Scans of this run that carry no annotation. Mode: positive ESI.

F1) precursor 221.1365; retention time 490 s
+++, >50%: 149.0228. ++, 15-50%: 150.0307. +, <15%: 93.9746, 100.9659, 110.0664, 113.9647, 114.9472, 121.0294, 121.0969, 123.0824, 126.0418, 128.9507, 131.9726, 134.9556, 135.0387, 135.9759, 136.1173, 136.9279, 148.8365, 149.9931, 151.0197, 153.9850, 156.9842, 165.0740, 166.0757, 166.9041, 174.1353, 179.0405, 179.0840, 179.1123, 182.8695, 194.1037, 196.9221, 199.0590, 201.0749, 210.1296.

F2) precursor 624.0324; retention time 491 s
+++, >50%: 622.0287. +, <15%: 393.9692, 477.9875, 540.0048, 558.0153.

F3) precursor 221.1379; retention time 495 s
+++, >50%: 149.0224. +, <15%: 63.0518, 96.9089, 100.9339, 109.9643, 114.9450, 115.9874, 116.9678, 117.9545, 118.9150, 121.0280, 127.8897, 131.9726, 133.9299, 136.0895, 137.0605, 139.0270, 141.0027, 150.0247, 150.1489, 152.9287, 153.9801, 158.9654, 159.9468, 168.9829, 172.8733, 175.1099, 177.0538, 192.0846, 198.8459, 198.9272, 208.8866, 209.0504, 211.0036, 219.1335, 221.1390.

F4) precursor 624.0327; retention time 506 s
+++, >50%: 622.0292. +, <15%: 477.9879, 540.0045, 558.0142.

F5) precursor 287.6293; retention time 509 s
+++, >50%: 124.9981, 184.0719, 196.9273, 237.9901, 255.9996. ++, 15-50%: 104.1051, 166.0609, 170.9115, 181.0229, 206.9229, 214.9388, 240.0967, 252.9528. +, <15%: 95.0840, 98.9815, 150.9807, 152.9959, 167.0005, 168.0791, 178.9150, 180.9068, 183.1030, 185.0709, 188.9233, 222.9420, 223.9940, 226.9353, 238.9917, 240.0051, 240.9529, 254.0040, 256.0890, 257.0024, 258.0025, 269.0013, 274.0110.

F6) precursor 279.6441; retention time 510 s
+++, >50%: 104.1049, 136.9302, 162.9449, 184.0706. ++, 15-50%: 112.9889, 118.9196, 124.9967, 154.9395, 166.0605, 172.9476, 174.8983, 180.9570, 181.9602, 183.9108, 188.9207, 190.8691, 192.9584, 198.9677, 210.9625. +, <15%: 86.0938, 91.0542, 93.0686, 95.0833, 110.9773, 135.9246, 140.0122, 157.0130, 163.0144, 167.0083, 171.9195, 201.0425, 203.9333, 216.9740, 228.9737, 236.9815, 240.0957.

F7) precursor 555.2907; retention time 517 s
+++, >50%: 155.0108. ++, 15-50%: 95.0259, 95.0840, 98.9865, 118.9259, 121.0641, 137.9090, 144.0785, 156.0120, 163.0667, 174.0463, 181.0864, 191.9607, 198.9693, 220.9323, 225.1000, 265.8606, 268.9714, 271.1306, 284.1330, 306.8656, 313.2710, 314.2803, 317.0634, 345.1444, 392.9243, 408.4495, 427.6643, 438.9110, 508.3257, 553.2557. +, <15%: 148.0350, 256.9744, 410.2875, 421.9735, 446.4299.

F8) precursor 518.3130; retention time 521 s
+++, >50%: 459.2399. ++, 15-50%: 104.1053, 146.9790, 313.2685, 460.2434. +, <15%: 184.0700, 314.2705, 461.2450, 478.3188, 518.3127.

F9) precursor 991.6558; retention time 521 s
+++, >50%: 496.3315. ++, 15-50%: 184.0703, 497.3341. +, <15%: 104.1054, 478.3200, 498.3369, 991.6561.

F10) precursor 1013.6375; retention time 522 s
+++, >50%: 518.3127. ++, 15-50%: 104.1054, 459.2401, 496.3306, 519.3162, 1013.6365. +, <15%: 184.0699, 460.2423, 497.3312, 520.3185.

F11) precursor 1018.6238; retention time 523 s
+++, >50%: 496.3355. ++, 15-50%: 104.1062, 184.0715, 497.3389. +, <15%: 105.1084, 378.9862, 459.2448, 460.2450, 478.3253, 498.3395, 518.3160, 519.3207, 520.3254, 550.2537, 653.3524, 673.2344, 991.6630, 992.6655.

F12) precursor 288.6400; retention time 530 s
+++, >50%: 124.9994, 184.0726, 196.9296, 237.9909, 240.0975, 252.9546, 256.0026. ++, 15-50%: 155.9847, 168.9949, 170.9133, 178.9208, 181.0263, 181.0539, 183.1021, 188.9228, 198.1133, 206.9263, 212.9427, 214.9392, 222.9440, 240.0056, 241.1000, 270.9674, 274.0117. +, <15%: 160.9995, 180.9089, 181.0844, 182.0946, 187.0039, 193.9654, 197.1761, 199.1180, 208.9306, 211.9392, 226.9404, 236.0018.

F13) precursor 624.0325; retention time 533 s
+++, >50%: 622.0286. +, <15%: 393.9691, 477.9879, 540.0043, 558.0141.

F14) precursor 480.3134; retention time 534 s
+++, >50%: 339.2924. ++, 15-50%: 308.2968, 340.2953. +, <15%: 104.1068, 135.1173, 155.0111, 184.0749, 265.2541, 309.2997, 341.2972.

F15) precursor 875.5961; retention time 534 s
+++, >50%: 438.3008. ++, 15-50%: 266.2856, 284.2973, 420.2889, 439.3040. +, <15%: 155.0113, 267.2895, 285.3006, 364.2636, 421.2924, 440.3054.

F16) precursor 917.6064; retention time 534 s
+++, >50%: 339.2914, 438.3008, 480.3119. ++, 15-50%: 266.2852, 340.2951, 462.3001, 481.3130. +, <15%: 104.1084, 120.0835, 129.1021, 136.0753, 155.0098, 198.0549, 216.0657, 230.8769, 265.2533, 267.2914, 284.2955, 285.3028, 308.2978, 364.2632, 419.2593, 420.2885, 421.2889, 439.3037, 463.3044, 482.3155, 482.3576, 571.3170.

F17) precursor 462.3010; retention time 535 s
+++, >50%: 176.9924, 417.2409. ++, 15-50%: 195.0014, 266.2888, 284.2921, 286.9002, 293.9291, 337.2728, 362.9378, 418.2448, 460.2885. +, <15%: 136.0655, 173.1968, 181.9748, 193.9674, 215.8672, 229.0622, 233.9619, 250.8793, 268.8943, 273.9161, 290.2898, 306.9132, 310.9284, 312.9342, 315.2828, 317.9278, 324.9140, 331.9475, 359.9421, 380.9384, 381.1497, 390.9528, 416.1725, 418.8924, 434.1795.

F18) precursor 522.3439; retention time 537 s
+++, >50%: 184.0699. ++, 15-50%: 104.1048, 522.3416. +, <15%: 124.9966, 166.0577, 185.0711, 258.1026, 339.2792, 504.3303.

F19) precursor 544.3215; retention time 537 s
+++, >50%: 485.2493. ++, 15-50%: 104.1038, 146.9775, 339.2787, 486.2512, 544.3201. +, <15%: 105.1065, 184.0681, 340.2824, 441.2215, 487.2578.

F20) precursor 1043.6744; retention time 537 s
+++, >50%: 522.3399. ++, 15-50%: 104.1037, 184.0680, 523.3428. +, <15%: 504.3282, 524.3464, 1043.6740.

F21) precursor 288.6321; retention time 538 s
+++, >50%: 184.0674, 196.9234, 214.9344, 237.9847, 255.9953. ++, 15-50%: 104.1050, 124.9960, 166.0577, 170.9080, 180.9038, 181.0213, 188.9175, 206.9190, 240.0922, 252.9479. +, <15%: 102.0883, 146.9681, 178.9124, 179.0463, 180.9282, 194.9298, 197.9275, 199.9295, 211.9705, 215.9392, 222.9372, 226.9345, 240.0002, 253.9482, 253.9993, 256.9972, 257.9987, 259.0023, 269.0004, 270.9568, 274.0063.

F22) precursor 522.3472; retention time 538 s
+++, >50%: 184.0705. ++, 15-50%: 104.1052. +, <15%: 124.9976, 185.0726, 339.2818, 522.3453.

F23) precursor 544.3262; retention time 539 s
+++, >50%: 485.2526. ++, 15-50%: 104.1047, 146.9784, 339.2820, 486.2585, 544.3245. +, <15%: 184.0679, 240.0916, 340.2832, 361.2616, 441.2289, 487.2535, 504.3308, 528.3302.

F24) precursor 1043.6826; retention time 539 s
+++, >50%: 522.3399. ++, 15-50%: 104.1051, 184.0685, 523.3509. +, <15%: 101.0020, 101.0679, 105.1123, 120.0753, 129.0989, 133.0823, 136.0720, 185.1636, 187.0999, 195.1068, 215.1013, 229.1097, 232.0315, 242.1465, 339.2766, 344.1563, 349.1749, 378.6745, 383.2799, 470.1343, 504.3249, 512.8796, 545.4555, 595.7946, 622.0228, 628.2825, 661.3363, 671.8471, 685.7728, 845.7371, 965.4333, 1043.6953.

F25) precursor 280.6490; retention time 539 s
+++, >50%: 136.9281. ++, 15-50%: 104.1046, 112.9880, 118.9148, 162.9444, 180.9554, 181.0215, 184.0693, 188.8724, 190.8699, 192.9519, 206.8852, 208.8810, 210.9668, 213.8845, 231.8990. +, <15%: 98.9708, 113.9631, 120.9175, 125.0013, 131.0001, 131.9724, 136.1241, 139.0268, 145.8612, 171.0091, 172.9476, 181.9651, 189.1583, 190.9560, 195.9448, 198.9619, 200.8642, 202.9346, 224.8689, 228.8571.

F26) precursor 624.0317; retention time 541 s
+++, >50%: 622.0287. +, <15%: 477.9875, 540.0044, 558.0151.

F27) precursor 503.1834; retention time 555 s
+++, >50%: 240.9540, 258.9628, 335.1668. ++, 15-50%: 113.0012, 145.0536, 164.0087, 184.0721, 184.9305, 194.9227, 202.9380, 218.9600, 222.9432, 229.0719, 242.9581, 333.1474, 334.1631, 336.1664, 353.1749, 391.1927, 417.1453, 429.1471, 458.1586, 460.1629, 485.1743, 486.1736, 503.1821. +, <15%: 152.9991, 165.0188, 228.9516, 239.0563, 260.9656, 277.0718, 341.2994, 375.0466, 381.1233, 435.1478.

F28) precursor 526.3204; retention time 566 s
+++, >50%: 184.0758, 341.3087. +, <15%: 98.9857, 104.1084, 125.0011, 155.0117, 173.0232, 185.0776, 342.3112, 354.3033, 506.3649, 524.3761.

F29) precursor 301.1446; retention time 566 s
+++, >50%: 136.9331. ++, 15-50%: 112.9896, 119.0000, 121.0150, 137.0115, 153.0054, 154.9427, 155.0231, 172.9533, 184.0787, 187.9401, 192.9631, 196.9279, 203.0935, 210.9699, 228.9828. +, <15%: 104.1086, 117.9692, 118.9267, 143.0873, 147.0867, 158.0394, 160.9918, 197.8960, 201.9132, 205.9953, 208.1492, 218.9633, 219.0895, 221.8701, 223.9714, 226.8894, 242.8821, 245.0821, 254.9491, 291.6821.

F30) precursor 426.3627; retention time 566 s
+++, >50%: 169.0279, 313.2764, 426.3627. ++, 15-50%: 113.0014, 314.2812. +, <15%: 95.0876, 109.1031, 110.1036, 123.1184, 135.1171, 144.1030, 149.0233, 157.1236, 163.1512, 165.1647, 167.9832, 177.9756, 181.9682, 184.0688, 192.9618, 221.9643, 237.0133, 239.2398, 239.9717, 247.2447, 253.0388, 257.2489, 265.2566, 278.0303, 297.2117, 311.2215, 316.2878, 324.3253, 367.2867, 368.2899, 424.2859.

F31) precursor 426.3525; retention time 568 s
+++, >50%: 112.9987, 169.0241, 313.2700. ++, 15-50%: 314.2723. +, <15%: 149.0220, 170.0261, 187.0342, 221.9572, 239.2331, 315.2759, 426.3526.

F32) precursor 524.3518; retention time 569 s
+++, >50%: 184.0667. ++, 15-50%: 104.1032. +, <15%: 124.9944, 185.0688, 341.2916, 506.3403, 524.3499.

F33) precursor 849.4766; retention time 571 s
+++, >50%: 169.0162, 313.2552. ++, 15-50%: 407.2319. +, <15%: 112.9937, 129.0931, 170.0198, 187.0262, 239.2234, 314.2588, 408.2354.

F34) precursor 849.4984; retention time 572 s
+++, >50%: 169.0204, 313.2629. ++, 15-50%: 314.2658, 407.2407. +, <15%: 112.9959, 170.0239, 187.0308, 239.2288, 315.2694, 408.2432.

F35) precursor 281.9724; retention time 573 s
+++, >50%: 184.9234, 202.9334. ++, 15-50%: 149.0175, 150.0224, 154.9146, 170.9082, 186.9243, 187.9319, 188.9178, 194.9184, 200.9375, 208.8764, 240.9449, 258.9574. +, <15%: 136.9031, 166.9137, 172.9240, 180.9265, 183.9283, 189.9271, 190.8690, 194.9417, 196.9176, 197.9248, 200.8623, 207.9387, 210.9381, 212.9378, 213.8780, 220.9378, 225.9499, 226.9305, 228.9458, 242.9454, 260.9609, 262.9535.

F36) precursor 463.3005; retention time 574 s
+++, >50%: 463.3022. ++, 15-50%: 294.3136. +, <15%: 76.9866, 109.9705, 127.0347, 127.9909, 142.0607, 143.0400, 144.9386, 150.9445, 181.0115, 186.0874, 186.9664, 193.8629, 199.0911, 224.9800, 230.0641, 232.0518, 236.8782, 252.1584, 269.8587, 285.1222, 286.0493, 295.3164, 308.1378, 309.8884, 312.3191, 313.1899, 337.1646, 338.1616, 383.0612, 392.2930, 395.2285, 419.0751, 427.2285, 448.3115.

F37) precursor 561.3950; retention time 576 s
+++, >50%: 561.3928. +, <15%: 124.0873, 127.0480, 133.0845, 138.0302, 146.1028, 147.0386, 148.0372, 160.0431, 166.0858, 177.1079, 179.0096, 182.0548, 184.9307, 200.9395, 210.1149, 240.9546, 242.9590, 258.9692, 265.1510, 307.2640, 354.9173, 360.1832, 375.1887, 377.2167, 405.1393, 423.1588, 437.2377, 437.9318, 441.1860, 449.1911, 479.1868, 481.1819, 482.1852, 497.1899, 547.1285.

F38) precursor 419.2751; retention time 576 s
+++, >50%: 419.2745. +, <15%: 94.9909, 111.0403, 113.0223, 136.9247, 149.0208, 155.0054, 184.9208, 195.9469, 201.1622, 203.0754, 206.1964, 213.9444, 215.9757, 231.0798, 233.0238, 239.0091, 242.0240, 242.1508, 253.0001, 264.0734, 270.9274, 282.9010, 289.2068, 293.1326, 299.2766, 310.1962, 312.3636, 315.2510, 335.1688, 357.2138, 375.2337, 377.1722, 380.7614, 402.7644, 417.3248.

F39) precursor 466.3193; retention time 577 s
+++, >50%: 294.3091. ++, 15-50%: 295.3120, 312.3185. +, <15%: 155.0067, 313.3216, 392.2832, 448.3084, 466.3182.

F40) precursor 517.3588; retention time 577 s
+++, >50%: 517.3582. +, <15%: 114.0197, 122.1006, 132.8735, 170.9933, 177.9057, 184.9233, 194.9185, 202.9345, 222.9410, 226.9333, 240.1017, 240.9495, 242.7714, 259.0733, 262.9785, 263.9626, 276.9541, 282.9658, 299.1058, 301.9797, 303.8445, 312.3190, 322.1611, 332.8592, 335.8796, 344.3274, 362.3298, 411.1105, 413.8098, 423.1497, 429.8948, 431.1610, 472.2738, 475.3485, 479.1789.

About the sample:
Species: Homo sapiens
Mass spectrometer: maXis
Preparation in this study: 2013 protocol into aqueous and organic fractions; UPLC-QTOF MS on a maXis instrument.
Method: aqueous extract, maXis
Material: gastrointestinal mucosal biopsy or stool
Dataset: Human dataset
Repository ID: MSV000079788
